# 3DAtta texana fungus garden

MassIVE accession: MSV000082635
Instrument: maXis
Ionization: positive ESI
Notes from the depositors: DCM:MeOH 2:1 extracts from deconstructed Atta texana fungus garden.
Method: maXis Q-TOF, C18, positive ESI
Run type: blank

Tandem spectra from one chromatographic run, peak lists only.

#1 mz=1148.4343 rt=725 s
	355.1073   100
	371.1400   84
	429.1339   66
	299.0941   44
	356.1095   39
	359.0663   36
	430.1349   33
	357.1052   25
	445.1677   22
	372.1401   22
	373.1289   22
	223.0902   20
	431.1301   17
	239.1178   13
	297.1176   13
	300.0962   11
	447.1634   11
	360.0666   11

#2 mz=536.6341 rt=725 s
	536.6292   100
	284.3249   13
	135.0952   6
	249.1545   5
	136.1002   4
	282.3081   4
	157.1235   4
	312.3180   4
	285.3090   3
	491.2776   3
	281.3279   3
	285.0432   3
	219.1486   3
	276.1929   3
	404.2505   3
	311.3122   3
	488.5030   3
	247.1684   2

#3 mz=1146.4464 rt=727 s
	355.1075   100
	371.1398   60
	429.1355   53
	299.0934   31
	356.1090   31
	445.1677   28
	359.0674   26
	430.1354   19
	357.1077   18
	297.1141   15
	372.1389   15
	373.1367   12
	446.1667   12
	431.1332   11
	360.0679   10
	300.0948   10
	301.0924   9
	503.1615   9

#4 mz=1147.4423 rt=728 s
	355.1064   100
	371.1402   62
	429.1346   49
	359.0648   35
	356.1069   33
	372.1387   23
	299.0930   22
	445.1668   22
	357.1050   19
	373.1331   18
	430.1295   14
	223.0860   13
	431.1330   12
	446.1691   11
	360.0669   9
	503.1581   9
	225.0698   9
	239.1207   8

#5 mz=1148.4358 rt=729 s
	355.1071   100
	371.1408   77
	429.1344   50
	356.1081   35
	299.0934   31
	359.0677   31
	430.1344   26
	445.1678   23
	357.1042   23
	373.1365   22
	372.1414   18
	431.1317   15
	360.0683   14
	300.0975   12
	223.0855   11
	446.1633   10
	504.1605   10
	285.0400   10

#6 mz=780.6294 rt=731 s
	184.0933   100
	208.0214   46
	780.6330   36
	597.5468   35
	146.9991   27
	721.5475   25
	575.5605   20
	576.5656   14
	598.5533   13
	722.5501   7
	599.5784   6
	239.2686   4
	165.0149   4
	123.1334   4
	423.4131   4
	189.1858   3
	186.0989   3
	189.1077   3

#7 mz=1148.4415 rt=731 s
	355.1073   100
	371.1409   55
	299.0948   36
	356.1096   32
	445.1598   27
	429.1350   27
	359.0722   27
	373.1428   22
	430.1318   20
	372.1435   19
	285.0381   17
	357.1026   17
	446.1619   16
	223.0891   15
	431.1254   14
	361.0658   8
	360.0641   7
	221.1105   7

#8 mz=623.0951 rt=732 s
	623.0944   100
	540.0616   95
	478.0447   33
	558.0759   31
	476.0419   23
	456.0341   19
	394.0088   15
	541.0654   15
	416.0135   14
	414.0125   12
	331.9884   8
	287.9803   6
	352.9884   6
	289.9736   5
	311.9771   5
	245.9643   5
	559.0708   5
	351.9951   4

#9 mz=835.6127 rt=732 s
	575.5620   100
	576.5666   35
	577.5767   14
	239.2652   6
	337.3079   5
	313.3096   4
	264.2633   3

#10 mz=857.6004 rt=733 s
	283.0494   100
	857.6016   16
	575.5595   14
	284.0542   9
	576.5689   6
	597.5475   4
	285.0604   4

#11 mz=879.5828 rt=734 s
	879.5848   100
	287.0204   84
	305.0381   12
	306.0274   8
	226.9720   8
	158.9810   7
	288.0271   7
	184.0914   6
	472.9609   6
	200.9720   5
	336.9627   5
	877.5878   5
	231.1565   3
	780.6380   3
	120.0952   3
	623.3112   3
	411.4022   3
	861.6005   3

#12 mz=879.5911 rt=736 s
	879.5861   100
	287.0221   65
	305.0382   17
	306.0144   9
	283.0467   9
	216.9449   8
	226.9843   7
	197.1556   6
	349.2391   6
	307.0276   5
	762.5078   5
	345.0845   5
	763.5318   5
	781.6572   5
	546.8853   4
	576.5422   4
	652.4302   4
	400.6957   4

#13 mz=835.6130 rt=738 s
	575.5616   100
	576.5731   28
	577.5734   18
	239.2593   13
	597.5485   9
	95.0973   7
	780.6527   6
	263.2638   6
	780.6133   5
	575.6400   5
	781.6342   5
	146.9957   5
	337.3006   4
	275.1868   4
	653.3922   4
	97.1127   4
	578.5800   4
	652.6596   4

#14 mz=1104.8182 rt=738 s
	682.7071   100
	683.7111   33
	684.7117   16
	646.6629   7
	680.7208   6
	665.6893   6
	685.7194   5
	688.6199   4
	679.7069   4
	140.0832   4
	282.3114   4
	345.0172   4
	942.7532   4
	312.9439   3
	323.1941   3
	943.7668   3
	548.8384   3
	247.1098   3

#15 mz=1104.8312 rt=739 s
	682.7028   100
	683.7081   46
	664.6876   11
	684.7130   6
	120.1060   5
	680.7328   4
	241.1805   4
	681.7315   4
	267.2246   4
	314.3421   4
	427.2732   4
	489.2465   3
	942.7323   3
	411.9292   3
	265.2990   3
	205.1241   3
	272.1570   3
	317.1603   3

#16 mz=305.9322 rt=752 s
	226.9203   100
	208.9073   52
	172.8815   51
	190.8948   30
	200.8939   20
	215.9244   17
	161.8887   16
	246.8943   15
	225.9213   14
	218.8871   14
	236.9010   14
	227.9259   14
	223.0610   13
	143.0994   12
	248.9265   12
	170.8866   11
	210.9454   11
	179.8984   10

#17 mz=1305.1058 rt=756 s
	702.0376   100
	704.0334   55
	1305.1138   40
	703.0148   16
	684.0151   11
	705.0366   9
	712.0158   9
	622.0972   7
	714.0344   6
	685.0178   5
	706.0718   5
	983.3229   5
	738.8881   4
	1060.5764   4
	869.9513   4
	1118.0363   4
	266.9311   4
	924.7955   4

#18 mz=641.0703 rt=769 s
	602.0806   100
	603.0839   37
	428.0445   25
	472.9614   25
	309.9922   23
	641.0632   22
	447.3560   22
	563.4935   21
	252.1609   21
	518.7631   21
	293.0129   20
	623.0841   20
	311.9738   20
	444.9531   19
	338.9894   17
	392.1201   17
	462.8761   17
	516.8999   17

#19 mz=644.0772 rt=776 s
	644.0787   100
	602.0754   15
	316.9745   13
	506.1031   11
	542.9565   10
	405.8131   10
	313.2388   9
	301.2496   9
	316.9992   9
	172.9447   9
	452.3058   9
	431.8606   8
	585.7813   8
	567.1663   8
	399.0359   8
	623.0945   8
	322.9875   8
	582.1008   8

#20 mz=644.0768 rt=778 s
	644.0769   100
	602.0826   47
	384.9753   13
	459.8999   12
	480.5491   11
	540.0705   11
	603.0814   11
	491.8476   10
	275.0426   10
	465.1525   9
	565.8731   9
	319.0306   8
	226.9673   8
	482.7222   8
	339.1311   8
	563.3734   8
	458.0731   7
	403.0438   7

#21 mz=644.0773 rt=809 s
	644.0751   100
	602.0984   12
	463.0466   8
	435.0524   7
	265.1662   7
	462.0647   7
	270.0237   7
	244.0385   7
	518.0651   7
	351.9962   6
	461.1215   6
	325.8515   6
	307.2224   6
	373.0398   5
	248.1157   5
	603.0663   5
	208.0786   5
	345.2121   5

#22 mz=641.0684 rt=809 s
	602.0805   100
	603.0858   52
	438.0979   30
	351.0233   30
	186.9839   29
	502.0401   27
	362.9475   26
	263.1620   25
	394.0099   24
	194.0911   24
	288.1072   24
	361.0016   23
	219.0733   23
	454.1410   21
	321.1039   20
	527.9517   20
	622.1258   20
	365.1364   20

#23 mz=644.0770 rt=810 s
	644.0781   100
	602.0765   18
	582.0751   13
	638.0449   10
	289.1708   9
	518.0663   9
	621.0780   8
	237.0577   8
	126.0081   8
	271.1091   8
	234.9027   7
	304.2394   7
	388.4023   7
	259.0659   7
	574.0131   7
	542.0604   7
	624.0648   7
	367.0273   7

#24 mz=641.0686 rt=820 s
	602.0856   100
	582.0593   23
	377.2393   22
	270.1659   22
	641.0707   20
	520.8405   19
	338.0137   18
	251.1519   18
	384.0814   18
	355.0999   16
	622.0942   16
	603.0970   16
	247.1235   15
	439.2046   15
	584.8417   15
	623.1033   14
	388.9450   13
	467.0004   13

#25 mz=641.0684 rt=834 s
	602.0872   100
	641.0674   20
	603.0918   14
	468.0640   14
	276.9431   12
	160.0315   12
	311.8714   11
	318.0906   11
	337.1821   11
	345.0766   10
	379.1723   10
	355.1523   10
	536.1949   10
	519.1215   10
	368.0343   9
	415.0849   9
	157.0195   9
	349.0767   9

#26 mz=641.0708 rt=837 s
	602.0817   100
	292.9828   19
	457.3642   17
	452.1260   16
	334.2984   16
	428.4767   16
	353.9154   16
	603.0814   15
	621.0237   15
	494.9771   15
	328.0416   14
	469.1939   14
	450.0977   14
	528.0723   14
	509.0056   13
	478.1805   13
	249.1788   12
	411.3060   12
